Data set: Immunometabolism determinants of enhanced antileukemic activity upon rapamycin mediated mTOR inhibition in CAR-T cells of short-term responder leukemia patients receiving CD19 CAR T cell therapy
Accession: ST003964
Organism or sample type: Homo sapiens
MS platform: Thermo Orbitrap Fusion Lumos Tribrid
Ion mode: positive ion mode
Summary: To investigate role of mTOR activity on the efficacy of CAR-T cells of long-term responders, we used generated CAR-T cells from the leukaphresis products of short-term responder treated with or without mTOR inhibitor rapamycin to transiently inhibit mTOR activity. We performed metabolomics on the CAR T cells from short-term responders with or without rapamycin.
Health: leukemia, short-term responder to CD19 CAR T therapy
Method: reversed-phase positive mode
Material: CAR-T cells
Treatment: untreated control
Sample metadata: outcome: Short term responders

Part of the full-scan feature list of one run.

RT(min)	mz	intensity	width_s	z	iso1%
16.45	455.264	5.9e5	12	-	-
16.45	484.260	4.9e5	4	-	-
16.46	272.149	1.6e6	107	-	-
16.46	1221.344	1.2e6	41	-	-
16.46	481.425	8.9e5	12	-	-
16.46	332.170	8.3e5	28	-	-
16.46	703.214	7.5e5	11	-	-
16.46	550.322	6.4e5	5	-	-
16.46	433.404	5.3e5	4	-	-
16.47	681.427	1.1e6	8	1	67
16.47	498.452	1.0e6	13	-	-
16.47	295.227	8.1e5	18	-	-
16.47	149.614	7.4e5	2	-	-
16.47	349.162	7.1e5	24	-	-
16.47	524.468	7.1e5	5	-	-
16.47	145.170	7.0e5	4	-	-
16.47	426.394	5.3e5	8	-	-
16.47	124.103	5.1e5	7	-	-
16.47	355.136	4.7e5	5	-	-
16.48	339.289	6.7e5	4	-	-
16.48	167.070	5.2e5	6	-	-
16.49	147.117	6.9e5	34	-	-
16.49	171.149	5.2e5	7	-	-
16.49	286.201	4.9e5	10	-	-
16.50	465.246	1.0e6	27	-	-
16.50	154.086	7.2e5	27	-	-
16.50	427.268	6.6e5	23	-	-
16.50	344.243	6.4e5	7	-	-
16.50	250.144	6.4e5	17	-	-
16.50	393.226	6.1e5	20	-	-
16.50	698.453	6.0e5	3	-	-
16.50	701.563	5.2e5	7	-	-
16.50	381.152	4.7e5	4	-	-
16.51	1150.320	1.3e6	27	-	-
16.51	1220.342	1.2e6	28	-	-
16.51	597.325	7.5e5	27	-	-
16.51	541.262	7.5e5	17	-	-
16.51	235.170	5.0e5	7	-	-
16.51	177.091	4.7e5	5	-	-
16.53	1223.340	1.1e6	22	-	-
16.53	370.192	1.0e6	38	-	-
16.53	505.461	8.3e5	24	-	-
16.53	215.128	7.3e5	14	-	-
16.53	388.202	6.9e5	14	-	-
16.53	311.222	6.0e5	11	-	-
16.53	423.274	5.8e5	8	-	-
16.53	547.471	5.8e5	8	-	-
16.53	265.179	4.5e5	6	-	-
16.53	571.272	6.5e5	12	-	-
16.53	205.122	6.0e5	8	-	-
16.53	357.131	6.0e5	5	-	-
16.53	440.234	5.7e5	13	-	-
16.54	710.490	9.3e5	8	-	-
16.54	415.232	7.1e5	5	-	-
16.54	382.192	6.9e5	10	-	-
16.54	483.294	6.8e5	31	-	-
16.54	209.154	6.2e5	11	-	-
16.54	465.283	6.0e5	11	-	-
16.55	353.194	1.7e6	38	-	-
16.55	682.459	1.3e6	6	1	65
16.55	255.122	1.1e6	86	-	-
16.55	235.133	8.1e5	34	-	-
16.55	321.131	7.3e5	20	-	-
16.55	320.170	7.1e5	17	-	-
16.55	359.206	6.0e5	4	-	-
16.55	276.181	5.8e5	12	-	-
16.55	421.260	5.1e5	8	-	-
16.56	167.107	1.5e6	124	-	-
16.56	687.414	1.1e6	5	-	-
16.56	556.172	8.1e5	5	-	-
16.56	852.249	6.7e5	19	-	-
16.57	411.236	9.6e5	24	-	-
16.57	483.220	8.3e5	16	-	-
16.57	223.169	4.8e5	5	-	-
16.58	1149.321	1.9e6	22	-	-
16.58	695.443	1.4e6	6	-	-
16.58	451.268	8.3e5	7	-	-
16.58	321.168	8.1e5	28	-	-
16.58	489.467	6.3e5	3	-	-
16.58	399.163	6.1e5	5	-	-
16.58	213.148	6.0e5	6	-	-
16.58	299.062	5.6e5	6	-	-
16.59	524.503	1.4e6	7	-	-
16.59	529.459	8.6e5	6	-	-
16.59	543.277	5.2e5	6	-	-
16.59	367.248	4.8e5	5	-	-
16.60	778.212	2.0e6	5	-	-
16.60	779.212	1.7e6	5	-	-
16.60	780.210	1.6e6	5	-	-
16.60	1222.340	1.3e6	30	-	-
16.60	152.107	8.9e5	106	-	-
16.60	851.251	8.6e5	20	-	-
16.60	383.243	8.1e5	38	-	-
16.60	502.269	6.8e5	14	-	-
16.60	484.259	5.7e5	8	-	-
16.60	368.176	5.4e5	4	-	-
16.60	595.309	5.3e5	8	-	-
16.61	507.477	1.7e6	9	1	37
16.61	515.246	1.4e6	37	-	-
16.61	222.149	1.1e6	92	-	-
16.61	471.257	9.0e5	36	-	-
16.61	585.288	7.9e5	9	-	-
16.61	337.126	7.3e5	7	-	-
16.61	681.485	6.5e5	8	-	-
16.62	369.152	9.4e5	39	-	-
16.62	439.339	7.2e5	6	-	-
16.63	497.272	1.5e6	38	-	-
16.63	536.165	1.5e6	11	1	53
16.63	122.092	9.9e5	10	-	-
16.63	302.160	8.7e5	71	-	-
16.63	547.433	6.6e5	18	-	-
16.63	296.156	6.4e5	12	-	-
16.63	166.086	6.2e5	9	-	-
16.63	145.170	5.9e5	3	-	-
16.63	277.179	5.9e5	5	-	-
16.63	393.263	5.9e5	6	-	-
16.63	356.069	5.7e5	5	-	-
16.64	281.136	1.8e6	37	-	-
16.64	725.530	1.3e6	26	-	-
16.64	307.152	1.3e6	33	-	-
16.64	479.262	9.2e5	22	-	-
16.64	443.263	8.9e5	56	-	-
16.64	219.138	8.2e5	17	-	-
16.64	1077.300	6.9e5	7	-	-
16.64	539.320	6.6e5	16	-	-
16.64	513.231	5.9e5	5	-	-
16.64	589.482	5.6e5	6	-	-
16.65	409.220	2.2e6	41	-	-
16.65	423.199	1.5e6	36	-	-
16.65	279.120	1.2e6	39	-	-
16.65	429.210	1.1e6	38	-	-
16.65	397.221	1.1e6	39	-	-
16.65	279.158	7.6e5	36	-	-
16.65	469.204	7.2e5	25	-	-
16.65	421.220	6.9e5	33	-	-
16.65	215.128	6.3e5	4	-	-
16.65	289.165	4.7e5	6	-	-
16.66	327.179	2.0e6	39	-	-
16.66	515.283	1.1e6	37	-	-
16.66	253.105	7.9e5	17	-	-
16.66	346.186	7.4e5	21	-	-
16.67	395.204	1.7e6	40	-	-
16.67	491.407	1.1e6	14	-	-
16.67	467.225	1.0e6	38	-	-
16.67	481.278	9.5e5	49	-	-
16.67	571.309	9.5e5	21	-	-
16.67	1001.279	9.4e5	30	-	-
16.67	407.204	9.0e5	42	-	-
16.67	404.197	6.8e5	17	-	-
16.67	543.314	6.2e5	6	-	-
16.67	435.237	6.1e5	5	-	-
16.67	191.107	5.8e5	5	-	-
16.68	309.168	1.5e6	40	-	-
16.68	525.304	1.1e6	26	-	-
16.68	533.257	1.0e6	40	-	-
16.68	371.205	9.9e5	36	-	-
16.68	391.284	9.7e5	4	-	-
16.68	413.266	9.4e5	4	-	-
16.68	409.259	8.5e5	118	-	-
16.68	437.253	7.7e5	14	-	-
16.69	194.118	1.5e6	22	-	-
16.69	435.419	1.3e6	7	-	-
16.69	477.230	1.2e6	37	-	-
16.69	325.126	9.8e5	37	-	-
16.69	433.404	7.4e5	13	-	-
16.69	137.133	5.2e5	5	-	-
16.70	517.262	2.0e6	24	-	-
16.70	383.168	1.8e6	31	-	-
16.70	367.210	1.5e6	44	-	-
16.70	485.272	1.5e6	25	-	-
16.70	122.101	1.4e6	10	-	-
16.70	413.178	1.3e6	38	-	-
16.70	293.136	1.2e6	34	-	-
16.70	439.194	9.9e5	24	-	-
16.70	299.148	9.6e5	39	-	-
16.70	335.220	9.1e5	31	-	-
16.70	122.101	8.1e5	4	-	-
16.70	766.538	7.6e5	13	-	-
16.70	398.239	7.4e5	5	-	-
16.70	101.060	7.3e5	38	-	-
16.70	751.546	7.2e5	15	-	-
16.70	487.252	6.9e5	5	-	-
16.70	629.549	6.4e5	4	-	-
16.70	510.488	6.3e5	11	-	-
16.71	327.142	2.0e6	39	-	-
16.71	411.199	2.0e6	36	-	-
16.71	311.185	1.7e6	97	-	-
16.71	467.262	1.5e6	40	-	-
16.71	253.143	1.4e6	117	-	-
16.71	417.210	1.4e6	36	-	-
16.71	475.412	1.2e6	8	-	-
16.71	351.216	1.0e6	44	-	-
16.71	559.309	9.9e5	44	-	-
16.71	457.204	9.7e5	37	-	-
16.71	312.150	9.6e5	31	-	-
16.71	451.231	9.1e5	30	-	-
16.71	523.288	9.0e5	37	-	-
16.71	486.451	8.9e5	16	-	-
16.71	335.183	8.8e5	25	-	-
16.71	355.211	8.7e5	37	-	-
16.71	553.299	8.6e5	30	-	-
16.71	393.189	8.5e5	40	-	-
16.71	349.199	8.3e5	19	-	-
16.71	376.196	8.2e5	4	-	-
16.71	307.190	8.2e5	12	-	-
16.71	422.275	8.2e5	6	-	-
16.71	393.226	7.7e5	19	-	-
16.71	249.149	7.3e5	14	-	-
16.71	250.144	6.9e5	6	-	-
16.71	410.223	6.7e5	8	-	-
16.71	381.152	6.5e5	10	-	-
16.71	228.232	6.3e5	11	-	-
16.71	239.149	5.4e5	9	-	-
16.71	423.383	5.0e5	2	-	-
16.71	439.269	4.9e5	4	-	-
16.72	457.241	2.1e6	37	-	-
16.72	353.157	2.1e6	38	-	-
16.72	499.251	2.1e6	37	-	-
16.72	461.236	1.9e6	38	-	-
16.72	401.178	1.7e6	38	-	-
16.72	557.293	1.6e6	21	-	-
16.72	371.315	1.5e6	6	-	-
16.72	425.252	1.3e6	33	-	-
16.72	379.173	1.3e6	24	-	-
16.72	1076.301	1.2e6	26	-	-
16.72	359.168	1.2e6	27	-	-
16.72	573.288	1.2e6	23	-	-
16.72	178.123	1.2e6	34	-	-
16.72	445.241	1.1e6	33	-	-
16.72	244.154	1.1e6	36	-	-
16.72	555.314	1.1e6	17	-	-
16.72	631.330	9.3e5	22	-	-
16.72	400.203	8.4e5	18	-	-
16.72	403.231	8.3e5	23	-	-
16.72	525.267	7.4e5	28	-	-
16.72	291.121	7.3e5	17	-	-
16.72	419.189	7.2e5	12	-	-
16.72	335.147	6.6e5	18	-	-
16.72	490.301	6.4e5	15	-	-
16.72	440.234	6.3e5	10	-	-
16.72	387.237	6.1e5	10	-	-
16.72	511.289	5.7e5	4	-	-
16.72	408.259	5.5e5	7	-	-
16.72	337.162	2.1e6	40	-	-
16.72	541.298	1.4e6	37	-	-
16.72	339.179	1.4e6	38	-	-
16.72	283.115	1.2e6	35	-	-
16.72	575.304	1.1e6	23	-	-
16.72	555.277	1.1e6	39	-	-
16.72	365.157	9.7e5	49	-	-
16.72	151.075	6.3e5	18	-	-
16.73	481.241	1.6e6	27	-	-
16.73	513.267	1.5e6	26	-	-
16.73	459.257	1.1e6	24	-	-
16.73	485.236	1.0e6	41	-	-
16.73	237.110	1.0e6	30	-	-
16.74	369.226	1.2e6	64	-	-
16.74	165.113	1.2e6	12	-	-
16.74	685.436	1.1e6	23	-	-
16.74	293.174	1.0e6	37	-	-
16.74	122.101	8.7e5	5	-	-
16.74	613.319	7.9e5	24	-	-
16.74	475.214	7.8e5	43	-	-
16.74	527.283	7.7e5	22	-	-
16.74	111.044	7.1e5	7	-	-
16.74	213.149	7.0e5	14	-	-
16.74	599.340	6.5e5	17	-	-
16.74	487.215	6.2e5	8	-	-
16.74	338.217	6.0e5	15	-	-
16.74	221.154	5.8e5	7	-	-
16.74	423.274	5.8e5	6	-	-
16.74	573.325	5.7e5	7	-	-
16.74	465.284	5.5e5	4	-	-
16.74	359.147	5.1e5	6	-	-
16.75	439.230	2.2e6	42	-	-
16.75	345.152	1.9e6	35	-	-
16.75	295.116	1.6e6	38	-	-
16.75	413.215	1.5e6	38	-	-
16.75	934.640	1.5e6	6	1	53
16.75	297.169	1.3e6	84	-	-
16.75	345.189	1.1e6	39	-	-
16.75	519.277	9.9e5	25	-	-
16.75	158.964	8.9e5	14	-	-
16.75	569.293	8.8e5	43	-	-
16.75	337.200	8.1e5	10	-	-
16.75	324.150	7.3e5	13	-	-
16.75	460.291	7.2e5	6	-	-
16.75	425.178	7.1e5	3	-	-
16.75	513.230	6.4e5	8	-	-
16.75	571.272	6.3e5	10	-	-
16.75	442.213	6.2e5	6	-	-
16.75	491.246	6.2e5	10	-	-
16.75	647.326	5.7e5	4	-	-
16.76	267.121	1.7e6	28	-	-
16.76	441.246	1.6e6	38	-	-
16.76	495.257	1.3e6	37	-	-
16.76	371.167	1.3e6	20	-	-
16.76	285.131	1.2e6	26	-	-
16.76	260.149	1.2e6	21	-	-
16.76	357.189	1.1e6	38	-	-
16.76	499.288	9.5e5	28	-	-
16.76	399.237	9.3e5	23	-	-
16.76	255.196	9.0e5	71	-	-
16.76	351.141	8.6e5	24	-	-
16.76	679.448	8.5e5	18	-	-
16.76	431.189	8.3e5	36	-	-
16.76	235.169	8.1e5	7	-	-
16.76	451.415	7.7e5	7	-	-
16.76	543.277	7.4e5	7	-	-
16.76	455.263	7.3e5	22	-	-
16.76	219.138	7.0e5	14	-	-
16.76	166.086	7.0e5	15	-	-
16.76	327.216	6.8e5	4	-	-
16.76	299.062	6.8e5	4	-	-
16.76	157.086	6.5e5	10	-	-
16.76	554.176	6.4e5	3	-	-
16.76	161.096	6.1e5	14	-	-
16.76	209.154	4.9e5	6	-	-
16.77	473.236	1.8e6	27	-	-
16.77	251.127	1.4e6	37	-	-
16.77	473.318	1.2e6	6	-	-
16.77	531.277	1.1e6	27	-	-
16.77	475.251	1.0e6	38	-	-
16.77	535.272	9.3e5	36	-	-
16.77	315.180	8.0e5	29	-	-
16.77	695.443	7.6e5	9	-	-
16.77	451.267	7.3e5	8	-	-
16.77	339.216	6.6e5	5	-	-
16.77	339.120	5.1e5	17	-	-
16.78	782.569	2.0e6	31	-	-
16.78	469.241	1.4e6	21	-	-
16.78	468.441	1.3e6	11	-	-
16.78	746.509	9.4e5	18	-	-
16.78	543.314	6.8e5	8	-	-
16.78	462.269	6.3e5	8	-	-
16.78	495.441	6.3e5	4	-	-
16.78	356.071	6.1e5	10	-	-
16.78	506.296	5.1e5	7	-	-
16.78	441.190	4.6e5	3	-	-
16.79	401.215	1.8e6	40	-	-
16.79	330.161	1.8e6	31	-	-
16.79	339.141	1.6e6	38	-	-
16.79	750.543	1.5e6	22	-	-
16.79	437.215	1.4e6	41	-	-
16.79	423.236	1.3e6	34	-	-
16.79	409.183	1.1e6	17	-	-
16.79	453.247	1.0e6	38	-	-
16.79	265.105	9.6e5	30	-	-
16.79	265.143	9.4e5	100	-	-
16.79	287.148	9.0e5	60	-	-
16.79	460.223	8.9e5	23	-	-
16.79	517.423	8.0e5	8	-	-
16.79	473.397	7.8e5	13	-	-
16.79	382.192	7.1e5	8	-	-
16.79	419.168	7.0e5	17	-	-
16.79	215.128	7.0e5	9	-	-
16.79	311.126	5.7e5	6	-	-
16.80	501.267	2.1e6	37	1	32
16.80	103.955	2.0e6	16	-	-
16.80	309.131	1.8e6	38	-	-
16.80	297.131	1.6e6	39	-	-
16.80	471.220	1.6e6	37	-	-
16.80	149.614	1.3e6	4	-	-
16.80	444.228	1.2e6	37	-	-
16.80	427.194	1.2e6	42	-	-
16.80	497.236	1.2e6	38	-	-
16.80	395.168	1.1e6	38	-	-
16.80	123.964	1.1e6	25	-	-
16.80	741.195	8.5e5	11	-	-
16.80	474.270	6.9e5	5	-	-
16.80	205.122	6.7e5	21	-	-
16.80	511.289	6.7e5	6	-	-
16.80	105.954	6.5e5	3	-	-
16.80	585.288	6.4e5	10	-	-
16.80	335.183	6.2e5	7	-	-
16.80	230.140	5.8e5	25	-	-
16.80	297.243	5.4e5	5	-	-
16.81	810.599	1.2e6	24	-	-
16.81	828.551	8.1e5	12	-	-
16.81	591.299	7.3e5	35	-	-
16.81	475.194	7.3e5	14	-	-
16.81	415.232	7.0e5	8	-	-
16.81	703.214	5.9e5	4	-	-
16.82	784.583	1.2e6	31	-	-
16.82	385.162	8.5e5	17	-	-
16.82	615.335	7.8e5	19	-	-
16.82	752.557	7.8e5	6	-	-
16.82	507.477	6.8e5	8	-	-
16.82	537.267	6.6e5	8	-	-
16.82	341.137	6.6e5	11	-	-
16.82	397.162	5.8e5	7	-	-
16.82	304.212	5.2e5	8	-	-
16.83	807.572	1.9e6	29	1	78
16.83	812.615	1.7e6	20	1	49
16.83	385.220	1.6e6	30	-	-
16.83	168.066	1.6e6	75	-	-
16.83	760.584	1.2e6	36	-	-
16.83	357.131	1.1e6	17	-	-
16.83	327.121	9.5e5	22	-	-
16.83	587.304	9.3e5	38	-	-
